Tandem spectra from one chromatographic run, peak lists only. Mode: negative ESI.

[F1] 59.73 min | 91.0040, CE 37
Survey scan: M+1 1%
55.5602	100
72.3927	91
75.5399	82
88.7561	84

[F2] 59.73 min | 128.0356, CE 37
72.5701	24
75.0709	16
120.8951	18
128.0358	100

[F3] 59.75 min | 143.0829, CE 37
73.0510	69
75.0090	100
80.4361	54
108.2583	72
125.6251	62

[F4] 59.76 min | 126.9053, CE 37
126.9054	100

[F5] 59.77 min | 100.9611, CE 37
84.9515	100

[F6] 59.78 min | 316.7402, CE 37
74.1953	4
90.3497	3
110.2082	4
126.9055	23
136.2409	4
316.7401	100

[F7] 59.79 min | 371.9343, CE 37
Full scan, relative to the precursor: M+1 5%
126.9053	100

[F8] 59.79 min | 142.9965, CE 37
50.6331	25
53.8028	22
72.5599	36
75.0090	100

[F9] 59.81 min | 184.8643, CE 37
58.1803	3
69.8431	4
87.1576	3
107.3519	3
121.5128	3
126.9053	100
138.3452	3
147.3683	3
170.3204	4
184.8647	35

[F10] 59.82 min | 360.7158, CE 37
72.6177	14
126.9055	94
280.8385	8
360.7164	100

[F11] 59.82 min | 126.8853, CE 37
126.9053	100

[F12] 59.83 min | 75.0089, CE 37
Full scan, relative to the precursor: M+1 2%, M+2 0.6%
72.9933	8
75.0089	100

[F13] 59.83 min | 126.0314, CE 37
71.5517	54
72.3398	100
82.0461	55
88.8544	51
90.8816	56
93.8377	56

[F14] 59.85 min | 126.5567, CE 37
126.9054	100
127.0492	1

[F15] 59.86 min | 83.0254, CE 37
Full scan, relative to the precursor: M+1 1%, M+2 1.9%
57.1728	6
69.4176	5
72.2288	6
72.7973	11
83.0254	100

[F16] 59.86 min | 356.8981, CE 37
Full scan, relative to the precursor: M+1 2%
65.5226	2
69.4542	3
86.6000	3
116.8549	2
124.6339	3
126.9055	100
141.2804	3
158.7530	3
161.3434	2
175.4474	3
302.3493	2

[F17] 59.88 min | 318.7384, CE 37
126.9057	18
157.0962	5
184.1159	5
318.7381	100

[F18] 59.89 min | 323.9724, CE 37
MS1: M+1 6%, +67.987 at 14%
91.9679	3
102.0562	3
126.9055	100
155.1448	2
174.0778	2
251.9512	11

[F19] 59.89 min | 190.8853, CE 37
50.7306	7
58.1887	7
77.9230	8
80.6803	8
84.3490	8
129.6901	7
132.2426	8
174.8901	16
190.8854	100

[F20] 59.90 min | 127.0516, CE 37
126.9054	100

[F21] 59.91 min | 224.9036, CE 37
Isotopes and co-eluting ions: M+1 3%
126.9054	100
169.7923	2
224.9031	3

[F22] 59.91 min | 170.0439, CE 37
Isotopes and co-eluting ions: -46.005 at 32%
52.6482	15
52.9800	11
77.3478	13
77.7942	12
97.8273	14
102.0566	100

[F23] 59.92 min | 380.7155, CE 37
126.9054	100
380.7159	12

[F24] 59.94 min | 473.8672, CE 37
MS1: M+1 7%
60.8918	4
63.9858	4
72.0330	5
126.9054	90
206.9839	4
222.7775	4
225.2370	5
273.6953	4
276.8000	100

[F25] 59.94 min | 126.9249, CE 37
126.9054	100
127.0495	1

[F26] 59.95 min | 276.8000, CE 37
126.9054	100
276.8003	91

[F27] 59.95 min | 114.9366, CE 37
55.9213	4
86.0996	3
108.0546	3
114.9367	100

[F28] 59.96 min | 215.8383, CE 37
50.9282	3
126.9057	53
212.0462	3
215.8384	100

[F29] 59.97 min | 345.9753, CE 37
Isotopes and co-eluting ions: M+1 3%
83.1876	14
84.6213	14
100.9464	100
102.7960	15
110.5470	17
117.2572	16
120.6047	16
188.0033	16
286.3617	16
315.3944	16
335.4989	16

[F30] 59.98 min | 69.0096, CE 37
52.2525	87
69.0095	100

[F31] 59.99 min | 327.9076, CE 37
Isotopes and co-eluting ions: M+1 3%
126.9054	100

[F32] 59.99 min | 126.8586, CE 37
126.9054	100

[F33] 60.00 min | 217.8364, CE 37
53.7237	5
77.9866	5
78.5459	7
118.8203	6
126.9050	48
127.7642	7
148.2174	5
217.8367	100

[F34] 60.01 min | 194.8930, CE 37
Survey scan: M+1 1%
126.9052	100
194.8938	3

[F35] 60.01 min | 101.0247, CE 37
84.9516	100

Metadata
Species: Mus musculus
Mass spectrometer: Thermo Q Exactive Plus Orbitrap
Time: 60 min after glutamine
Treatment: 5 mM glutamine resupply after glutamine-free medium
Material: primary hepatocytes
Genotype: wild type
Sample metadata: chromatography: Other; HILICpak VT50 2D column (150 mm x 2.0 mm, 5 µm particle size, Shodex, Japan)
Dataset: GLS2KO vs WT mouse hepatocytes
Accession: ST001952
